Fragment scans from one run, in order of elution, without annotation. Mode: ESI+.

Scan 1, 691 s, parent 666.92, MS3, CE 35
{521.629: 100}

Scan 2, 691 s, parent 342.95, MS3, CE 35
{102.074: 36 / 323.761: 100 / 324.657: 50}

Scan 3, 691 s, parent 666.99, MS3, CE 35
{325.133: 29 / 649.201: 100}

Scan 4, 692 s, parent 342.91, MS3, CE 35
{145.173: 4 / 163.048: 5 / 178.209: 4 / 180.622: 4 / 324.794: 100 / 325.546: 6}

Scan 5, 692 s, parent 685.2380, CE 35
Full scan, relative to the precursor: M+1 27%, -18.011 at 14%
{324.391: 3 / 325.024: 21 / 342.950: 76 / 486.929: 17 / 504.873: 25 / 648.909: 31 / 666.244: 13 / 666.969: 100}

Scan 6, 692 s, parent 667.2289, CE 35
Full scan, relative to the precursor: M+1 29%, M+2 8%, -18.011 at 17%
{324.883: 94 / 342.975: 5 / 486.893: 100 / 649.158: 45 / 654.967: 5}

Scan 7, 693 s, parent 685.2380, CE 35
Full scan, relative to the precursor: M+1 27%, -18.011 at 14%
{344.045: 23 / 345.036: 32 / 507.173: 31 / 631.004: 10 / 669.033: 100}

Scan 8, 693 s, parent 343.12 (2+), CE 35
{144.778: 2 / 162.795: 11 / 180.883: 5 / 270.968: 2 / 306.997: 14 / 324.373: 30 / 325.016: 100}

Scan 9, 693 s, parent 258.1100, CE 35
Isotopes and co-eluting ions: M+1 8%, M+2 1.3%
{103.962: 100}

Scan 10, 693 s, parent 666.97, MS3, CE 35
{316.469: 100 / 343.426: 52}

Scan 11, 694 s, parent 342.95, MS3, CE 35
{162.728: 8 / 180.701: 6 / 324.740: 100}

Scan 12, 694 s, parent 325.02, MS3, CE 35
{103.640: 27 / 126.056: 22 / 144.808: 41 / 162.409: 21 / 307.162: 100}

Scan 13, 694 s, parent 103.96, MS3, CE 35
{59.928: 100}

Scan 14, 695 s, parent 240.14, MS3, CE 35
{85.828: 100 / 180.835: 73}

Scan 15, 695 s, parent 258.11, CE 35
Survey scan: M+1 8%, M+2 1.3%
{103.936: 100}

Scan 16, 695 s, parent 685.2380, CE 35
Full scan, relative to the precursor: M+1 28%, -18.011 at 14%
{307.114: 4 / 325.994: 20 / 342.735: 20 / 344.390: 5 / 487.898: 8 / 488.993: 4 / 507.061: 21 / 594.831: 6 / 650.884: 7 / 666.620: 34 / 669.088: 100}

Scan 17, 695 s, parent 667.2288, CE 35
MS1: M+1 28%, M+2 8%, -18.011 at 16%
{324.743: 35 / 325.357: 6 / 325.969: 23 / 342.967: 17 / 344.317: 6 / 504.956: 2 / 506.154: 9 / 632.300: 3 / 648.021: 4 / 648.942: 11 / 650.022: 100}

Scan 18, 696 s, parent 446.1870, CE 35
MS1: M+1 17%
{248.174: 18 / 284.225: 16 / 325.041: 59 / 342.734: 100 / 359.913: 9 / 392.333: 9 / 428.085: 25}

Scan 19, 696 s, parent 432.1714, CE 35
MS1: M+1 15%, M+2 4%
{144.811: 3 / 162.939: 23 / 270.928: 4 / 289.072: 3 / 306.312: 4 / 306.960: 6 / 324.837: 100 / 342.871: 97}

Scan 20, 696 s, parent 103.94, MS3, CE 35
{60.024: 100}

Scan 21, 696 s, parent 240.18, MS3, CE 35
{125.189: 18 / 180.935: 100}

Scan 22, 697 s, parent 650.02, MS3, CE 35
{488.150: 78 / 631.855: 100}

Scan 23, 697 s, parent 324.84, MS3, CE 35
{144.789: 65 / 270.894: 35 / 306.831: 100}

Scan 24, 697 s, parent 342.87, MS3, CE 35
{162.793: 11 / 282.165: 67 / 324.147: 31 / 324.984: 100}

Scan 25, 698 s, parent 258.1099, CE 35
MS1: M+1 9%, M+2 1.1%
{103.935: 100}

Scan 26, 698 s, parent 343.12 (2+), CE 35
{144.882: 3 / 162.902: 13 / 180.834: 3 / 270.956: 3 / 306.118: 6 / 306.977: 4 / 324.911: 100}

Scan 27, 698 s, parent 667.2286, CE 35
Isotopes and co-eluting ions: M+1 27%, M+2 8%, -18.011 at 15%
{325.780: 14 / 344.311: 14 / 505.195: 34 / 505.947: 43 / 613.839: 38 / 623.733: 7 / 646.869: 25 / 649.975: 100}

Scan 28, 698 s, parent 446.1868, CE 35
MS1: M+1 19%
{265.777: 100 / 283.998: 61 / 427.304: 25}

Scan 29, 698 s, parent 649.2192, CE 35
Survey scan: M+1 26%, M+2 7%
{324.727: 88 / 486.930: 100 / 549.834: 12 / 570.861: 23}

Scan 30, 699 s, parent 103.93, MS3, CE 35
{59.880: 100}

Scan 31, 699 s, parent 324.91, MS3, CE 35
{127.229: 100 / 144.254: 25 / 162.887: 35 / 306.593: 84}

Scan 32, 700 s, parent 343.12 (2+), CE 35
{162.915: 12 / 180.727: 6 / 306.692: 4 / 324.850: 100}

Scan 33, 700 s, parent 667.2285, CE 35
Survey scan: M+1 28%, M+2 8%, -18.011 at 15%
{324.825: 100 / 363.606: 46 / 487.972: 83 / 650.300: 73}

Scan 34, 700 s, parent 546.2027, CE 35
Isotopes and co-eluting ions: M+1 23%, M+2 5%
{162.944: 2 / 185.985: 8 / 204.071: 100 / 324.902: 10 / 343.017: 8 / 365.984: 62 / 384.184: 4 / 527.543: 5 / 528.184: 43}

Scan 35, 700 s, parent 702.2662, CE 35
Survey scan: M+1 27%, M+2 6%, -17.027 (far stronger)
{402.190: 99 / 685.003: 100 / 694.636: 98}

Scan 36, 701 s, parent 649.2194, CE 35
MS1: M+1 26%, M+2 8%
{317.927: 19 / 324.528: 21 / 325.397: 67 / 486.835: 100}

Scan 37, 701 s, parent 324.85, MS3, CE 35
{162.983: 76 / 288.962: 100}

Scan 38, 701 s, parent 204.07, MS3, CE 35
{125.879: 100 / 167.971: 6 / 186.023: 46}

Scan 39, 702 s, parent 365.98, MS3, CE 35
{126.012: 15 / 137.794: 3 / 168.002: 8 / 185.946: 29 / 204.020: 100 / 222.114: 4}

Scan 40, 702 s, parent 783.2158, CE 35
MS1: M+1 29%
{782.531: 100}

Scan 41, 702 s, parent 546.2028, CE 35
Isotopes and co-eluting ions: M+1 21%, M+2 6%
{186.015: 5 / 204.000: 100 / 324.845: 13 / 342.886: 13 / 366.051: 59 / 384.145: 5 / 528.104: 56}

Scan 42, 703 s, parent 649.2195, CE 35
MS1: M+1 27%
{306.992: 19 / 325.213: 100 / 486.644: 54}

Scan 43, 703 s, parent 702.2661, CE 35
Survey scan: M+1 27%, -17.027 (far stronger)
{686.606: 100}

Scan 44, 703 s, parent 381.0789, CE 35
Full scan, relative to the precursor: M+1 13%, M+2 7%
{287.282: 100 / 321.119: 51 / 363.158: 32}

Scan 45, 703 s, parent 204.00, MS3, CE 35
{83.985: 3 / 125.905: 100 / 167.972: 13 / 185.967: 55}

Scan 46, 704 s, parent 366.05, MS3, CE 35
{112.215: 4 / 125.945: 11 / 138.011: 9 / 144.115: 6 / 186.095: 9 / 204.064: 100 / 347.324: 5}

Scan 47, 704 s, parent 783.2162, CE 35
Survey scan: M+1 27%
{583.481: 52 / 677.391: 100 / 748.828: 33}

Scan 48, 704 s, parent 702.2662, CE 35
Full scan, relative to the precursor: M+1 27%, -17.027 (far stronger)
{398.169: 68 / 584.081: 100}

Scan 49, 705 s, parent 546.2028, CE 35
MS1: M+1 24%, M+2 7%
{186.032: 7 / 204.009: 100 / 299.735: 3 / 324.905: 12 / 342.939: 7 / 365.993: 44 / 384.121: 5 / 528.104: 36}

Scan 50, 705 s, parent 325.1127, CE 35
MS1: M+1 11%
{144.911: 9 / 162.907: 36 / 268.238: 100 / 269.263: 27 / 289.180: 11 / 307.004: 11}

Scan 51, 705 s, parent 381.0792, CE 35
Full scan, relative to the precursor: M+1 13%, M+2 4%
{240.194: 100 / 320.855: 47}

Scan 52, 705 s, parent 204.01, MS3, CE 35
{126.010: 100 / 144.083: 6 / 168.041: 9 / 185.940: 63}

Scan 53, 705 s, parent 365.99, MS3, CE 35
{125.945: 9 / 168.033: 9 / 185.871: 7 / 204.088: 100 / 340.862: 2 / 346.604: 3 / 348.234: 3}

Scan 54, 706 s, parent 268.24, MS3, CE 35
{212.102: 100 / 213.179: 4 / 252.108: 9}

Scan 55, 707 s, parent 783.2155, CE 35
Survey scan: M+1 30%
{290.634: 76 / 492.172: 100}

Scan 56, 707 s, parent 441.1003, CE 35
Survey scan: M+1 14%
{162.923: 6 / 279.004: 3 / 306.764: 7 / 325.003: 21 / 342.946: 100 / 422.814: 11}

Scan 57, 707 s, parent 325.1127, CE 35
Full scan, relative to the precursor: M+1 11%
{144.819: 8 / 162.849: 39 / 212.141: 3 / 268.186: 100 / 269.227: 23 / 288.866: 3 / 307.055: 6}

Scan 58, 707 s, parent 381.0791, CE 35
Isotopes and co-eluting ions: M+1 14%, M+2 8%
{321.445: 23 / 362.955: 100}

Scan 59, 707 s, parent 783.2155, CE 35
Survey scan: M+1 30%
{711.208: 100}

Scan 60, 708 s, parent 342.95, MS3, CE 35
{162.724: 100 / 324.363: 17}

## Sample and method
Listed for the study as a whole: food metagenome, blank sample
Instrument: LTQ-FT (Thermo Fisher Scientific)
This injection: organism: food metagenome; food: Yogurt
Title: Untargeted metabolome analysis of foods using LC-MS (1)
